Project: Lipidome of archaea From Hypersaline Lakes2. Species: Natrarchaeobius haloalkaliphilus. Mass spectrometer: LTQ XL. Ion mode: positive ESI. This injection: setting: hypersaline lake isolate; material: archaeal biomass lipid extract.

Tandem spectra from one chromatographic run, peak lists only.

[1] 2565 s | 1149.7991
339.414 48
383.463 46
441.452 58
485.466 57
529.450 56
573.424 100
617.525 46
899.559 93
1061.711 83
1105.625 79

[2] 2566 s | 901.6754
231.123 2
249.018 19
733.687 3
869.609 44
870.705 19
883.571 100
884.671 41

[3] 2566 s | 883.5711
217.070 7
231.019 15
249.107 100
319.394 5
449.379 7
529.420 74
530.476 6
585.406 55
586.447 13
603.462 19

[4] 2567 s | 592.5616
273.801 3
377.034 3
398.903 4
450.199 3
458.840 16
459.537 12
540.257 3
575.627 4
584.125 100
585.101 8

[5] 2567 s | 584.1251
221.193 20
251.767 14
273.847 10
295.682 8
354.923 9
398.912 10
450.474 28
459.072 100
540.071 14
562.072 10

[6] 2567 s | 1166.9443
339.395 5
353.381 4
383.268 4
441.297 4
485.423 5
529.298 5
617.504 5
1149.752 100
1150.820 55
1151.836 10

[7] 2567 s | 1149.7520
339.399 80
397.349 63
485.361 75
529.421 69
573.329 62
661.280 100
899.514 77
1017.510 73
1061.942 86
1106.589 90

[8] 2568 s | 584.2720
221.123 15
229.773 17
251.775 17
273.836 17
354.890 14
450.280 25
451.048 14
459.054 100
540.168 12
562.204 11

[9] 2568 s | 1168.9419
309.279 4
339.290 5
353.328 4
383.338 4
485.350 4
899.685 4
1149.797 100
1150.799 52
1151.818 21
1152.771 5

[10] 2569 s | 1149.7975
265.145 52
441.343 81
529.352 79
617.514 45
749.430 70
779.312 50
899.622 78
1061.548 64
1105.904 100
1106.847 62

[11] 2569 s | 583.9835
207.781 8
221.169 11
229.791 16
273.793 9
376.732 9
450.246 26
450.997 8
459.065 100
540.157 11
562.060 9

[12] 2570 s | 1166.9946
309.376 4
339.317 5
353.336 4
441.331 4
485.354 4
661.446 3
899.660 5
1149.757 100
1150.852 51
1151.890 10
